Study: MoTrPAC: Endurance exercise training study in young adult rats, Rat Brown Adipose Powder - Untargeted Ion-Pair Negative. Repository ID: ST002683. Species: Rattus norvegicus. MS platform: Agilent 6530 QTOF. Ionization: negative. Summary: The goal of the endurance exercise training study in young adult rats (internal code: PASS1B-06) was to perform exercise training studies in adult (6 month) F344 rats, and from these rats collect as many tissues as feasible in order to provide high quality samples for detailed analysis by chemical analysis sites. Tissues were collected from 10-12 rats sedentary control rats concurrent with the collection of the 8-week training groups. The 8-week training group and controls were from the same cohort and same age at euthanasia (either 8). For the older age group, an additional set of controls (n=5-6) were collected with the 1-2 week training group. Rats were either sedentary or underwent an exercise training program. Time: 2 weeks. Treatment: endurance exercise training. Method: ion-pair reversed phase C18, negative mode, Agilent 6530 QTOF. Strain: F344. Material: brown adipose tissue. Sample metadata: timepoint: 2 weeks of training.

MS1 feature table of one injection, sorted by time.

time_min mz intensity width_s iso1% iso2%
2.04 135.032 1.0e4 13 - -
2.04 456.996 8.9e3 18 - -
2.04 397.005 7.7e3 11 - -
2.04 250.973 5.6e3 8 - -
2.04 621.001 5.5e3 15 - -
2.04 562.987 5.0e3 16 - -
2.04 332.976 4.5e3 10 - -
2.04 510.936 4.4e3 16 - -
2.04 482.984 4.3e3 18 - -
2.04 720.975 3.7e3 18 35 59
2.04 598.959 3.6e3 16 45 44
2.04 714.958 3.2e3 14 - -
2.04 296.900 3.0e3 16 - -
2.04 450.923 2.9e3 18 - -
2.04 233.000 2.7e3 13 - -
2.04 374.927 2.6e3 17 - -
2.04 210.922 2.6e3 16 - -
2.04 218.007 2.6e3 32 - -
2.04 554.987 2.6e3 9 - -
2.04 632.892 2.5e3 15 - -
2.04 223.020 2.4e3 21 - -
2.04 674.937 2.3e3 15 - -
2.04 662.987 2.3e3 16 - -
2.04 368.918 2.2e3 11 - -
2.04 396.876 2.2e3 16 - -
2.04 732.933 2.1e3 10 - -
2.06 480.985 1.0e4 18 - -
2.06 556.972 9.8e3 18 - -
2.06 316.979 7.3e3 32 17 44
2.06 392.966 7.1e3 19 14 -
2.06 638.974 5.9e3 16 32 56
2.06 558.968 4.3e3 18 44 -
2.06 305.024 4.3e3 19 - -
2.06 478.997 4.1e3 8 - -
2.06 490.965 3.7e3 5 - -
2.06 576.944 3.5e3 19 - -
2.06 505.001 3.2e3 16 - -
2.06 564.987 2.5e3 18 - -
2.06 469.031 2.5e3 25 - -
2.06 614.928 2.4e3 16 - -
2.06 587.003 2.1e3 14 - -
2.06 399.984 2.1e3 16 - -
2.06 412.935 2.0e3 36 - -
2.08 474.969 8.8e3 20 - -
2.08 539.000 7.6e3 16 - -
2.08 414.977 4.5e3 13 - -
2.08 614.985 2.7e3 17 - -
2.08 232.870 2.6e3 19 - -
2.08 796.963 2.5e3 16 - -
2.08 680.961 2.0e3 14 - -
2.11 524.044 3.5e3 4 - -
2.11 442.041 3.4e3 6 - -
2.11 460.013 2.6e3 7 - -
2.11 438.031 2.5e3 11 - -
2.13 420.060 7.1e3 8 - -
2.13 378.010 3.2e3 6 - -
2.13 360.039 2.9e3 7 - -
2.13 502.061 2.2e3 4 - -
2.13 344.072 2.1e3 12 - -
2.14 338.056 7.9e3 12 - -
2.14 262.070 5.5e3 11 - -
2.14 356.029 4.2e3 9 - -
2.14 284.051 2.8e3 9 - -
2.14 573.135 2.5e3 10 - -
2.16 491.133 6.3e3 10 34 -
2.16 497.151 3.8e3 9 - -
2.16 513.114 2.3e3 11 - -
2.16 202.048 2.0e3 10 - -
2.18 427.102 5.3e3 7 - -
2.18 339.163 4.6e3 9 - -
2.18 580.170 4.6e3 8 - -
2.18 429.100 2.8e3 20 - -
2.18 662.178 2.3e3 8 - -
2.18 449.082 2.2e3 8 - -
2.18 421.070 2.1e3 7 - -
2.18 620.121 2.1e3 7 - -
2.19 562.206 7.3e3 8 24 -
2.19 189.097 5.3e3 8 - -
2.19 568.225 4.6e3 8 - -
2.19 405.106 4.2e3 8 - -
2.19 392.152 3.4e3 8 - -
2.19 598.135 2.6e3 5 - -
2.19 361.142 2.6e3 7 - -
2.19 519.122 2.3e3 5 - -
2.19 310.122 2.3e3 6 - -
2.19 399.098 2.2e3 7 - -
2.21 530.192 7.4e3 5 - -
2.21 415.147 6.9e3 9 - -
2.21 354.083 5.5e3 9 27 -
2.21 498.175 5.5e3 6 - -
2.21 633.279 5.4e3 6 - -
2.21 639.298 4.4e3 6 - -
2.21 342.173 4.3e3 6 - -
2.21 418.143 3.5e3 6 - -
2.21 601.270 3.5e3 5 - -
2.21 733.246 3.4e3 7 - -
2.21 583.298 3.4e3 5 - -
2.21 689.283 3.1e3 6 - -
2.21 651.251 3.0e3 6 - -
2.21 548.155 3.0e3 7 - -
2.21 469.136 2.7e3 8 - -
2.21 473.061 2.7e3 13 - -
2.21 644.208 2.6e3 8 - -
2.21 520.156 2.6e3 8 - -
2.21 509.104 2.4e3 11 - -
2.21 586.182 2.4e3 7 - -
2.21 786.353 2.4e3 6 - -
2.21 504.196 2.2e3 7 - -
2.21 551.142 2.2e3 8 - -
2.21 645.315 2.0e3 4 - -
2.21 657.271 2.0e3 4 - -
2.21 602.153 2.0e3 6 - -
2.23 304.103 1.0e4 8 17 -
2.23 486.221 1.0e4 7 26 -
2.23 430.224 9.4e3 6 - -
2.23 683.265 5.2e3 6 32 -
2.23 570.137 3.1e3 8 - -
2.23 492.240 3.1e3 6 - -
2.23 457.181 3.0e3 7 - -
2.23 250.952 2.9e3 12 - -
2.23 451.163 2.9e3 7 - -
2.23 454.215 2.8e3 6 - -
2.23 694.206 2.8e3 4 - -
2.23 765.271 2.7e3 6 - -
2.23 584.186 2.2e3 6 - -
2.23 638.094 2.1e3 10 - -
2.23 715.280 2.0e3 6 - -
2.24 398.063 3.8e3 7 - -
2.24 617.108 2.7e3 8 - -
2.24 507.161 2.1e3 7 - -
2.26 325.042 5.8e3 11 - -
2.26 380.090 3.2e3 12 - -
2.26 256.095 2.5e3 15 - -
2.26 467.049 2.2e3 20 - -
2.26 633.143 2.0e3 8 - -
2.28 236.003 2.9e3 14 - -
2.28 386.106 2.8e3 11 - -
2.28 424.138 2.7e3 13 - -
2.28 326.988 2.4e3 15 - -
2.28 462.093 2.4e3 13 - -
2.28 540.106 2.2e3 6 - -
2.28 108.021 2.1e3 8 - -
2.29 381.009 8.0e3 6 - -
2.29 474.968 4.9e3 5 - -
2.29 457.001 4.1e3 6 - -
2.29 556.973 3.9e3 5 - -
2.29 616.091 2.5e3 9 - -
2.29 638.977 2.5e3 4 - -
2.29 400.978 2.4e3 6 - -
2.29 562.992 2.2e3 4 - -
2.29 476.964 2.2e3 5 - -
2.29 482.982 2.0e3 5 - -
2.31 534.085 6.4e3 7 - -
2.31 528.069 4.4e3 10 - -
2.31 446.066 4.2e3 26 - -
2.31 390.050 4.0e3 25 - -
2.31 610.072 3.4e3 5 - -
2.31 554.057 2.8e3 11 - -
2.31 634.065 2.7e3 15 - -
2.31 423.032 2.4e3 4 - -
2.31 467.949 2.3e3 4 - -
2.31 710.050 2.1e3 13 - -
2.33 452.083 9.8e3 16 25 -
2.33 470.056 7.8e3 21 - -
2.33 458.102 4.7e3 20 - -
2.33 464.037 4.6e3 24 - -
2.33 539.013 2.7e3 9 - -
2.33 625.132 2.4e3 21 - -
2.33 472.126 2.3e3 14 - -
2.33 232.870 2.2e3 5 - -
2.34 623.133 5.6e3 15 - -
2.34 617.114 4.9e3 18 - -
2.34 218.111 4.0e3 21 - -
2.34 345.992 3.6e3 18 - -
2.34 681.146 2.5e3 20 - -
2.34 752.218 2.4e3 10 - -
2.34 687.162 2.1e3 14 - -
2.34 758.236 2.1e3 10 - -
2.36 294.095 9.1e3 22 - -
2.36 246.029 4.2e3 24 - -
2.36 688.186 4.1e3 12 - -
2.36 517.138 4.0e3 12 - -
2.36 620.220 2.5e3 11 - -
2.36 847.286 2.4e3 7 - -
2.36 841.263 2.3e3 8 - -
2.36 695.218 2.1e3 5 - -
2.38 417.065 9.4e3 10 - -
2.38 524.265 6.2e3 8 - -
2.38 435.038 5.4e3 9 - -
2.38 461.123 5.2e3 11 - -
2.38 747.307 5.0e3 8 - -
2.38 465.145 4.6e3 11 - -
2.38 549.215 4.5e3 9 - -
2.38 289.080 3.8e3 22 - -
2.38 842.370 3.1e3 6 - -
2.38 534.214 3.1e3 8 - -
2.38 682.255 3.0e3 13 - -
2.38 771.300 3.0e3 6 - -
2.38 747.208 3.0e3 8 - -
2.38 437.037 2.9e3 7 - -
2.38 303.943 2.8e3 21 - -
2.38 299.138 2.7e3 7 - -
2.38 918.355 2.7e3 7 - -
2.38 457.123 2.7e3 10 - -
2.38 441.256 2.5e3 6 - -
2.38 200.056 2.5e3 10 - -
2.38 424.083 2.4e3 8 - -
2.38 609.193 2.4e3 7 - -
2.38 535.202 2.4e3 8 - -
2.38 542.130 2.4e3 19 - -
2.38 670.119 2.4e3 10 - -
2.38 381.132 2.3e3 11 - -
2.38 681.272 2.1e3 7 - -
2.38 983.410 2.1e3 4 - -
2.38 690.185 2.1e3 6 - -
2.38 604.080 2.1e3 7 - -
2.38 708.155 2.0e3 7 - -
2.39 742.395 1.0e4 6 34 -
2.39 99.926 1.0e4 19 - -
2.39 607.292 9.6e3 6 33 55
2.39 306.051 9.6e3 21 16 -
2.39 683.276 9.3e3 8 36 40
2.39 754.348 9.1e3 6 33 45
2.39 588.114 8.5e3 8 - -
2.39 132.924 8.5e3 15 - -
2.39 536.219 7.2e3 8 - -
2.39 270.005 6.6e3 11 - -
2.39 760.368 5.9e3 6 - -
2.39 689.295 5.6e3 7 44 45
2.39 765.279 5.4e3 8 42 57
2.39 818.379 5.2e3 7 40 -
2.39 277.084 5.1e3 9 - -
2.39 748.415 5.0e3 6 - -
2.39 836.352 5.0e3 7 49 44
2.39 115.921 5.0e3 14 - -
2.39 310.150 4.8e3 8 - -
2.39 594.135 4.6e3 6 49 46
2.39 741.189 4.5e3 9 50 52
2.39 907.428 4.5e3 5 - -
2.39 895.473 4.4e3 5 - -
2.39 590.113 4.3e3 7 47 -
2.39 452.211 4.3e3 5 - -
2.39 288.181 4.2e3 6 - -
2.39 759.260 4.1e3 6 - -
2.39 889.454 4.1e3 6 52 -
2.39 659.286 3.9e3 7 - -
2.39 677.254 3.6e3 7 - -
2.39 606.278 3.5e3 7 - -
2.39 613.312 3.4e3 6 - -
2.39 446.194 3.4e3 7 - -
2.39 748.324 3.3e3 4 - -
2.39 538.216 3.2e3 7 - -
2.39 110.025 3.2e3 10 - -
2.39 677.342 3.2e3 7 - -
2.39 901.402 3.1e3 4 - -
2.39 913.446 3.1e3 4 - -
2.39 753.329 3.1e3 8 - -
2.39 558.163 3.0e3 5 - -
2.39 448.281 2.8e3 7 - -
2.39 432.032 2.8e3 7 - -
2.39 894.267 2.8e3 5 - -
2.39 989.427 2.8e3 5 - -
2.39 451.203 2.8e3 5 - -
2.39 762.365 2.8e3 4 - -
2.39 687.290 2.7e3 6 - -
2.39 741.288 2.7e3 11 - -
2.39 303.044 2.6e3 8 - -
2.39 730.358 2.6e3 4 - -
2.39 768.285 2.6e3 6 - -
2.39 588.316 2.5e3 5 - -
2.39 758.360 2.5e3 5 - -
2.39 812.360 2.5e3 5 - -
2.39 456.123 2.5e3 10 - -
2.39 188.046 2.4e3 6 - -
2.39 759.355 2.4e3 5 - -
2.39 912.334 2.4e3 6 - -
2.39 460.236 2.4e3 5 - -
2.39 380.129 2.3e3 4 - -
2.39 729.238 2.3e3 7 - -
2.39 716.240 2.3e3 4 - -
2.39 901.490 2.2e3 4 - -
2.39 608.175 2.1e3 6 - -
2.39 752.343 2.1e3 5 - -
2.41 215.065 9.2e3 9 - -
2.41 671.322 8.6e3 8 28 -
2.41 612.202 8.4e3 9 39 48
2.41 136.108 8.2e3 9 - -
2.41 600.250 6.5e3 11 - -
2.41 570.142 5.9e3 11 35 -
2.41 371.188 5.6e3 9 - -
2.41 383.143 5.5e3 8 38 40
2.41 100.934 5.4e3 13 - -
2.41 561.171 4.9e3 9 35 54
2.41 618.222 4.3e3 10 - -
2.41 317.102 3.8e3 7 - -
2.41 605.287 3.5e3 6 - -
2.41 830.332 3.5e3 6 - -
2.41 696.273 3.5e3 7 - -
2.41 824.399 3.5e3 8 - -
2.41 601.356 3.5e3 4 - -
2.41 723.220 3.2e3 7 - -
2.41 599.265 3.2e3 5 - -
2.41 528.198 2.7e3 7 - -
2.41 1060.502 2.7e3 4 - -
2.41 445.193 2.4e3 5 - -
2.41 295.204 2.4e3 6 - -
2.41 523.059 2.2e3 19 - -
2.41 900.385 2.2e3 5 - -
2.41 909.422 2.2e3 4 - -
2.41 766.387 2.1e3 4 - -
2.41 467.143 2.1e3 18 - -
2.41 432.073 2.1e3 12 - -
2.41 624.152 2.0e3 5 - -
2.43 541.129 8.2e3 21 - -
2.43 423.083 7.7e3 11 - -
2.43 576.160 5.6e3 9 36 -
2.43 694.207 5.3e3 8 - -
2.43 606.182 4.3e3 10 - -
2.43 118.929 4.2e3 16 - -
2.43 453.196 3.7e3 13 - -
2.43 588.212 3.6e3 10 - -
2.43 368.077 2.9e3 13 - -
2.43 221.085 2.8e3 6 - -
2.43 714.244 2.6e3 9 - -
2.43 592.127 2.5e3 7 - -
2.43 435.240 2.5e3 6 - -
2.43 700.229 2.3e3 9 - -
2.43 524.159 2.3e3 21 - -
2.43 652.147 2.3e3 10 - -
2.43 539.125 2.0e3 13 - -
2.44 388.053 8.3e3 24 - -
2.44 360.998 8.1e3 16 33 -
2.44 529.176 5.2e3 22 - -
2.44 543.126 4.9e3 12 - -
2.44 517.041 4.5e3 14 - -
2.44 676.232 4.4e3 12 - -
2.44 535.110 4.4e3 17 - -
2.44 499.068 4.2e3 17 - -
2.44 699.116 3.9e3 7 - -
2.44 670.215 3.3e3 13 - -
2.44 547.150 3.3e3 12 - -
2.44 308.046 3.3e3 23 - -
2.44 460.128 3.2e3 9 - -
2.44 770.190 2.9e3 14 - -
2.44 625.201 2.6e3 12 - -
2.44 643.174 2.6e3 8 - -
2.44 402.159 2.5e3 9 - -
2.44 776.211 2.5e3 13 - -
2.44 829.309 2.1e3 8 - -
2.44 492.091 2.0e3 8 - -
2.46 376.098 7.0e3 25 - -
2.46 605.159 5.7e3 18 - -
2.46 599.142 3.4e3 22 55 -
2.46 478.142 3.3e3 12 - -
2.46 430.079 3.1e3 16 - -
2.46 505.085 3.0e3 13 - -
2.46 705.135 2.9e3 18 - -
2.46 611.178 2.6e3 22 - -
2.46 619.111 2.3e3 19 - -
2.46 701.107 2.2e3 14 - -
2.46 631.219 2.2e3 9 - -
2.46 519.039 2.2e3 11 - -
2.48 325.065 8.9e3 8 - -
2.48 534.085 6.3e3 8 - -
2.48 114.935 5.7e3 18 - -
2.48 546.041 4.8e3 23 41 67
2.48 487.132 3.0e3 13 - -
2.48 111.021 3.0e3 15 - -
2.48 616.090 2.9e3 9 - -
2.48 634.061 2.9e3 7 - -
2.48 385.947 2.8e3 6 - -
2.48 554.126 2.6e3 6 - -
2.48 466.036 2.3e3 6 - -
2.48 536.057 2.3e3 6 - -
2.48 582.008 2.3e3 11 - -
2.48 471.058 2.1e3 5 - -
2.48 467.949 2.1e3 10 - -
2.48 512.080 2.0e3 6 - -
2.49 359.003 9.8e3 7 18 -
2.49 552.059 5.1e3 9 27 -
2.49 628.044 4.3e3 10 41 -
2.49 401.051 3.9e3 6 - -
2.49 472.052 3.2e3 27 - -
2.49 588.027 3.0e3 9 - -
2.49 710.047 2.8e3 9 - -
2.49 506.023 2.5e3 11 - -
2.49 564.018 2.2e3 6 - -
2.51 158.939 7.3e3 27 - -
2.51 441.007 3.6e3 9 - -
2.51 423.032 3.0e3 4 - -
2.51 494.072 2.8e3 9 - -
2.51 570.054 2.5e3 10 - -
2.51 488.050 2.4e3 8 - -
2.51 670.031 2.3e3 7 - -
2.51 461.931 2.1e3 5 - -
2.53 538.998 5.8e3 14 - -
2.53 143.992 3.9e3 9 - -
2.53 387.027 2.9e3 16 - -
2.53 287.161 2.2e3 8 - -
2.53 644.991 2.0e3 13 - -
